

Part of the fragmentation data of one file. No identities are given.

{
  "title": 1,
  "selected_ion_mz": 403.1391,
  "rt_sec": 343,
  "mz_array": [52.0529, 121.0281, 147.0437, 162.1961, 235.1013, 269.0807, 283.0966, 299.0927, 311.0908],
  "intensity_array": [43, 65, 49, 62, 45, 100, 83, 87, 57]
}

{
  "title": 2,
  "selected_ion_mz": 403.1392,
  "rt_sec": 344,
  "mz_array": [101.0321, 176.9772, 269.0813, 299.0900, 311.0904, 314.1152, 326.1122],
  "intensity_array": [24, 26, 89, 50, 34, 100, 32]
}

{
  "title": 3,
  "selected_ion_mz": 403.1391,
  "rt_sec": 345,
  "mz_array": [111.8566, 299.0912, 302.1131, 304.2850, 311.0909, 314.1153, 326.1154, 329.1378, 373.1292],
  "intensity_array": [17, 15, 15, 19, 22, 100, 27, 31, 93]
}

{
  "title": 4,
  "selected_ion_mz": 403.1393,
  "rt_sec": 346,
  "mz_array": [121.0281, 129.0873, 216.8421, 269.0804, 299.0921],
  "intensity_array": [100, 63, 61, 76, 77]
}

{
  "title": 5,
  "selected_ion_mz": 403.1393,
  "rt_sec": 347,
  "mz_array": [168.1090, 216.2079, 216.2321, 314.1160, 326.1152, 326.8950, 373.1293],
  "intensity_array": [17, 100, 17, 60, 38, 18, 59]
}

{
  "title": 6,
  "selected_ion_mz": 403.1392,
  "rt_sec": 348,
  "mz_array": [151.1362, 215.1441, 216.2125, 304.3025, 311.0919, 314.1155, 326.1161, 373.1292],
  "intensity_array": [14, 22, 100, 17, 17, 63, 23, 86]
}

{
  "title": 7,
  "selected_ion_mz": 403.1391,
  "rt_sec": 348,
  "mz_array": [61.9072, 70.9076, 104.0917, 269.0825, 299.0923, 311.0899, 314.1153],
  "intensity_array": [18, 19, 18, 38, 27, 44, 100]
}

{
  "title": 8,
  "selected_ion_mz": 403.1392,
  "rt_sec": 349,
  "mz_array": [121.0281, 200.0489, 240.0416, 244.2821, 269.0822, 283.0979, 299.0913],
  "intensity_array": [82, 64, 82, 60, 96, 100, 82]
}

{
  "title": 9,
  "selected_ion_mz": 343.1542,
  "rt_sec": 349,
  "mz_array": [108.0203, 121.0282, 122.0359, 136.0153, 137.0231, 149.0595, 150.0310, 177.0549, 177.0910, 300.1363, 314.1520, 315.1597, 328.1312, 343.1545],
  "intensity_array": [51, 14, 98, 23, 30, 100, 49, 15, 48, 78, 40, 32, 71, 65]
}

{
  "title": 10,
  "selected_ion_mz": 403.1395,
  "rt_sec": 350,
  "mz_array": [60.0059, 91.0005, 117.9294, 269.0801, 299.0937, 311.0911, 314.1154, 343.3707],
  "intensity_array": [22, 20, 21, 81, 37, 100, 81, 24]
}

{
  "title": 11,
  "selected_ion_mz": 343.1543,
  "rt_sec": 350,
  "mz_array": [108.0204, 121.0282, 122.0360, 136.0153, 137.0232, 149.0596, 150.0310, 177.0549, 177.0910, 300.1363, 314.1520, 315.1598, 328.1312, 343.1544],
  "intensity_array": [47, 15, 96, 19, 30, 100, 49, 15, 52, 83, 45, 35, 73, 67]
}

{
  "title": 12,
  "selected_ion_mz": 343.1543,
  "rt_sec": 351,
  "mz_array": [93.0332, 108.0203, 109.0282, 121.0281, 122.0359, 123.0438, 135.0438, 136.0154, 137.0232, 148.0518, 149.0595, 150.0310, 177.0546, 177.0910],
  "intensity_array": [8, 46, 4, 51, 27, 8, 11, 6, 7, 17, 100, 14, 6, 22]
}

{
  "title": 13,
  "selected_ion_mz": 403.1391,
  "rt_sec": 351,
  "mz_array": [76.0647, 85.0851, 85.9201, 94.9965, 269.0814, 299.0904, 311.0914],
  "intensity_array": [24, 30, 23, 25, 100, 47, 48]
}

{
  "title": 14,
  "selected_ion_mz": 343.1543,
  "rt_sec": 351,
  "mz_array": [108.0203, 121.0281, 122.0360, 123.0438, 135.0440, 136.0154, 137.0231, 149.0595, 150.0310, 163.0753, 177.0548, 177.0910, 300.1362, 314.1516],
  "intensity_array": [41, 24, 65, 9, 9, 12, 19, 100, 28, 8, 11, 36, 12, 11]
}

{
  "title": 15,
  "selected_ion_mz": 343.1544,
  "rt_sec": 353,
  "mz_array": [108.0202, 121.0280, 122.0359, 136.0152, 137.0231, 149.0595, 150.0310, 177.0546, 177.0910, 300.1360, 314.1521, 315.1597, 328.1313, 343.1544],
  "intensity_array": [50, 14, 89, 24, 35, 100, 48, 17, 47, 91, 51, 38, 82, 80]
}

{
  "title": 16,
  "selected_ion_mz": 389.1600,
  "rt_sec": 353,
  "mz_array": [108.0201, 122.0357, 136.0154, 149.0591, 150.0306, 163.0388, 177.0911, 216.2156, 216.2409, 300.1365, 314.1512, 315.1581, 328.1311, 343.1547],
  "intensity_array": [6, 22, 4, 19, 11, 6, 11, 11, 9, 35, 20, 25, 45, 100]
}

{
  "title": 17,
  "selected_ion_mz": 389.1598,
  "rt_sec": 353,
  "mz_array": [108.0199, 121.0280, 122.0359, 137.0229, 149.0593, 150.0304, 163.0378, 177.0550, 177.0908, 216.2386, 300.1363, 314.1519, 315.1588, 328.1302],
  "intensity_array": [44, 14, 88, 28, 100, 30, 12, 12, 37, 38, 14, 13, 12, 30]
}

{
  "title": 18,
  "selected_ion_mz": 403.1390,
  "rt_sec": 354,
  "mz_array": [121.0281, 136.9786, 250.2972, 269.0834, 277.3255, 299.0916],
  "intensity_array": [75, 54, 61, 100, 52, 69]
}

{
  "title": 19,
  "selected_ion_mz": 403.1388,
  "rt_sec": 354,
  "mz_array": [77.9893, 103.9890, 269.0799, 299.0914, 311.0903, 314.1154, 315.8412],
  "intensity_array": [27, 28, 42, 39, 29, 100, 25]
}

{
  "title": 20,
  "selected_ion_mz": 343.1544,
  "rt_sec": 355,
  "mz_array": [108.0202, 121.0281, 122.0360, 123.0444, 135.0433, 136.0159, 137.0229, 149.0596, 150.0309, 177.0550, 177.0908, 205.0879, 300.1373, 314.1505],
  "intensity_array": [38, 30, 70, 4, 13, 12, 19, 100, 24, 13, 40, 5, 13, 5]
}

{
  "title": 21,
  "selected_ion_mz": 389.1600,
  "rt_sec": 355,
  "mz_array": [85.0276, 108.0206, 121.0279, 122.0360, 149.0598, 177.0906, 189.8030, 210.9324, 277.1713],
  "intensity_array": [19, 45, 36, 25, 100, 35, 21, 23, 25]
}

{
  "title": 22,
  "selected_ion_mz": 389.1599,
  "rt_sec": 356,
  "mz_array": [90.1111, 108.0198, 122.0360, 149.0591, 163.0389],
  "intensity_array": [51, 66, 91, 100, 83]
}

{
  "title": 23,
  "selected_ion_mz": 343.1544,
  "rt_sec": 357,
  "mz_array": [108.0203, 122.0362, 136.0152, 137.0234, 149.0597, 150.0311, 177.0911, 258.1309, 300.1372, 314.1534, 315.1606, 315.2538, 328.1315, 343.1538],
  "intensity_array": [56, 86, 14, 13, 86, 60, 53, 13, 93, 54, 26, 49, 100, 89]
}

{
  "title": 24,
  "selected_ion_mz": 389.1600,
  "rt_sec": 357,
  "mz_array": [66.0232, 106.8500, 163.0385, 222.7595, 280.2791, 343.1548, 349.3275],
  "intensity_array": [50, 60, 63, 55, 57, 100, 57]
}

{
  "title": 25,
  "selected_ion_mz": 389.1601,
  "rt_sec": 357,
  "mz_array": [149.0590, 151.1089, 163.0381],
  "intensity_array": [63, 54, 100]
}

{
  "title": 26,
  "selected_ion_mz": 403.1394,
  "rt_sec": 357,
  "mz_array": [55.9298, 199.9895, 216.2185, 253.1251, 304.2735, 314.1163, 326.1163, 373.1281, 393.7392],
  "intensity_array": [16, 17, 100, 16, 18, 92, 29, 79, 16]
}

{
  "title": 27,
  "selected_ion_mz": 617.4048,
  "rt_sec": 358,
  "mz_array": [57.0333, 81.0332, 99.0437, 101.0229, 113.0593, 125.0230, 457.3310, 471.3473, 473.3629],
  "intensity_array": [100, 9, 44, 8, 3, 23, 3, 4, 21]
}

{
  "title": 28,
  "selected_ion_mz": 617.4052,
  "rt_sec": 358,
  "mz_array": [57.0333, 81.0332, 99.0436, 113.0593, 125.0230, 457.3318],
  "intensity_array": [100, 12, 4, 5, 13, 3]
}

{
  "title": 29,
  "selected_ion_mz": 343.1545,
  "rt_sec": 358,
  "mz_array": [108.0205, 122.0359, 146.9381, 149.0595, 150.0314, 177.0908, 300.1369, 304.2742, 304.3102, 314.1524, 315.1632, 315.2544, 328.1323, 343.1545],
  "intensity_array": [23, 71, 23, 100, 56, 30, 67, 17, 16, 23, 20, 18, 75, 62]
}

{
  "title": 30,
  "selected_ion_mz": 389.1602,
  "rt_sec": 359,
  "mz_array": [103.1244, 119.9026, 163.0389, 193.0127, 209.8860, 328.1276, 343.1559],
  "intensity_array": [42, 43, 88, 46, 45, 44, 100]
}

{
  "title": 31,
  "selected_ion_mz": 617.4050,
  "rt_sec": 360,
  "mz_array": [57.0332, 76.0090, 81.0331, 125.0228, 216.8861, 241.9103, 304.2775, 306.9420, 443.1511, 516.7996],
  "intensity_array": [100, 3, 12, 12, 13, 3, 4, 3, 3, 3]
}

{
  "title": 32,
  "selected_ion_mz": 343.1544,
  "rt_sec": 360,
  "mz_array": [50.0591, 108.0198, 108.8438, 121.0276, 122.0356, 149.0592, 177.0909, 216.2163, 216.2405, 236.1571],
  "intensity_array": [10, 43, 10, 42, 17, 100, 21, 21, 38, 9]
}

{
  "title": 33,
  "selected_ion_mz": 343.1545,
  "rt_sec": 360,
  "mz_array": [108.0202, 122.0359, 137.0230, 146.9366, 149.0594, 150.0309, 216.2146, 216.2398, 297.7662, 300.1372, 303.8317, 314.1513, 328.1322, 343.1556],
  "intensity_array": [22, 66, 20, 19, 99, 72, 41, 100, 22, 96, 20, 35, 93, 80]
}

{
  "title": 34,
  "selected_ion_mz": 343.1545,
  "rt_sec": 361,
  "mz_array": [108.0205, 121.0283, 122.0361, 123.0439, 137.0236, 149.0596, 150.0312, 177.0905, 300.0323],
  "intensity_array": [46, 12, 62, 14, 16, 100, 13, 23, 11]
}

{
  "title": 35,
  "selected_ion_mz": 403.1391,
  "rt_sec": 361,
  "mz_array": [206.2172, 216.1979, 216.2251, 279.8491, 304.2748, 314.1158, 326.1172, 329.1415, 373.1305, 385.1257],
  "intensity_array": [24, 86, 50, 26, 28, 100, 45, 44, 45, 23]
}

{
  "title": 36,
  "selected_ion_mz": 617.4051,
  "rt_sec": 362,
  "mz_array": [57.0332, 90.9816, 99.0438, 119.9231, 125.0228, 233.1769, 304.2790, 473.3615, 614.3887],
  "intensity_array": [98, 10, 100, 10, 40, 12, 17, 14, 10]
}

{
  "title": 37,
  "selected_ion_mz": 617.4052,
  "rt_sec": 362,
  "mz_array": [51.9313, 57.0332, 99.0442, 101.0231, 102.9984, 125.0237, 235.2092, 357.3206, 473.3633],
  "intensity_array": [11, 100, 43, 15, 14, 20, 14, 16, 20]
}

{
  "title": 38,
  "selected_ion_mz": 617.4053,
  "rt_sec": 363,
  "mz_array": [57.0332, 71.9549, 99.0435, 125.1686, 161.8046, 273.2021, 489.7029],
  "intensity_array": [100, 15, 31, 18, 16, 19, 17]
}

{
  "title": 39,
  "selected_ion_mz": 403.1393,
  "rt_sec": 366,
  "mz_array": [77.9601, 121.0280, 192.9922, 245.8846, 269.0802, 283.0984, 299.0925],
  "intensity_array": [42, 69, 42, 50, 67, 55, 100]
}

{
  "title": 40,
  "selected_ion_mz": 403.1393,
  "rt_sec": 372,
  "mz_array": [62.9180, 190.9309, 299.0932, 311.0924, 314.1183, 362.6584],
  "intensity_array": [28, 37, 69, 50, 100, 31]
}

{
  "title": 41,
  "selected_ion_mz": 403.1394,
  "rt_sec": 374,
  "mz_array": [194.9024, 249.8115, 269.0828, 281.0801, 299.0915, 311.0916, 314.1176],
  "intensity_array": [23, 24, 99, 32, 50, 41, 100]
}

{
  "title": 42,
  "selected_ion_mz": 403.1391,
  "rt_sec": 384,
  "mz_array": [61.8986, 269.0811, 311.0909, 314.1162],
  "intensity_array": [44, 85, 81, 100]
}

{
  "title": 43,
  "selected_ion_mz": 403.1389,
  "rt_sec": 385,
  "mz_array": [121.0285, 269.0825, 283.0992, 284.7497],
  "intensity_array": [84, 100, 85, 50]
}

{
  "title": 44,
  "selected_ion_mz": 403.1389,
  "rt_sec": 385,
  "mz_array": [162.9978, 216.2046, 232.9790, 314.1137, 326.1166, 373.1279],
  "intensity_array": [12, 100, 14, 50, 24, 49]
}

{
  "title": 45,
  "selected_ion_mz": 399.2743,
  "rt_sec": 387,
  "mz_array": [185.1537, 199.1694],
  "intensity_array": [8, 100]
}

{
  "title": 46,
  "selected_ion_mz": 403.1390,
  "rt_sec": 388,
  "mz_array": [69.0538, 265.9680, 269.0822, 283.0965, 299.0907, 376.0875],
  "intensity_array": [48, 63, 74, 100, 66, 63]
}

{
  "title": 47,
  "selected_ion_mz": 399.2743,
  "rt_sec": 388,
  "mz_array": [185.1538, 199.1694],
  "intensity_array": [10, 100]
}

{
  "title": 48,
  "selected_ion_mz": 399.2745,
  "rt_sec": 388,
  "mz_array": [185.1539, 199.1694],
  "intensity_array": [10, 100]
}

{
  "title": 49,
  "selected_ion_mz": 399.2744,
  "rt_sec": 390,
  "mz_array": [185.1532, 199.1694],
  "intensity_array": [11, 100]
}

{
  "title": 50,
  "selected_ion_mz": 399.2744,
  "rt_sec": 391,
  "mz_array": [185.1536, 199.1694, 216.2413],
  "intensity_array": [12, 100, 7]
}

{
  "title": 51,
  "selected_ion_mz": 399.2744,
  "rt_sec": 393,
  "mz_array": [126.9494, 185.1539, 199.1692, 216.2430],
  "intensity_array": [2, 15, 100, 15]
}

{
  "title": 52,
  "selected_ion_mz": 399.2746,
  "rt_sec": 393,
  "mz_array": [74.0929, 120.8797, 140.0605, 185.1550, 199.1694],
  "intensity_array": [5, 4, 5, 6, 100]
}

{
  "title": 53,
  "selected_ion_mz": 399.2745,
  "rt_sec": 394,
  "mz_array": [55.9258, 136.0624, 147.0052, 185.1540, 199.1694, 216.2503, 260.1107, 269.1263],
  "intensity_array": [3, 4, 4, 14, 100, 19, 3, 3]
}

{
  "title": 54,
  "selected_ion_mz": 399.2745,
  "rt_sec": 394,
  "mz_array": [77.1970, 88.5164, 125.1627, 185.1535, 199.1694, 221.3913],
  "intensity_array": [4, 4, 3, 9, 100, 4]
}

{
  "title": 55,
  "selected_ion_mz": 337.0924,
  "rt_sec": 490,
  "mz_array": [79.8682, 85.0283, 87.0068, 93.0329, 191.0550],
  "intensity_array": [10, 68, 13, 37, 100]
}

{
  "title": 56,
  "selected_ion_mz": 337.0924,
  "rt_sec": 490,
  "mz_array": [82.9079, 114.9171, 173.0450, 191.0552, 216.9233],
  "intensity_array": [2, 2, 3, 100, 12]
}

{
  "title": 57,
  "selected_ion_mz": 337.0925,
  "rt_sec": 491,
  "mz_array": [93.0329, 132.9781, 191.0551, 216.9139, 216.9403],
  "intensity_array": [2, 3, 100, 4, 4]
}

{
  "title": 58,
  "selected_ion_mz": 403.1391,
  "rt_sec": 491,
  "mz_array": [120.0279, 194.2002, 198.1872, 311.0938, 314.1159, 326.1166, 329.1373, 348.8272, 348.8847, 373.1294],
  "intensity_array": [20, 18, 18, 32, 76, 29, 25, 21, 19, 100]
}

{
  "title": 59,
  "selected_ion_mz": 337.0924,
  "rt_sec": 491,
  "mz_array": [58.9939, 85.0281, 87.0071, 93.0329, 104.9832, 116.9267, 119.0484, 127.0385, 144.1781, 191.0552, 216.2224],
  "intensity_array": [5, 59, 6, 33, 7, 6, 7, 7, 6, 100, 35]
}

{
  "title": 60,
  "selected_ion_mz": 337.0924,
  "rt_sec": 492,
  "mz_array": [93.0329, 132.9781, 191.0551, 216.2216, 304.2887],
  "intensity_array": [3, 3, 100, 10, 2]
}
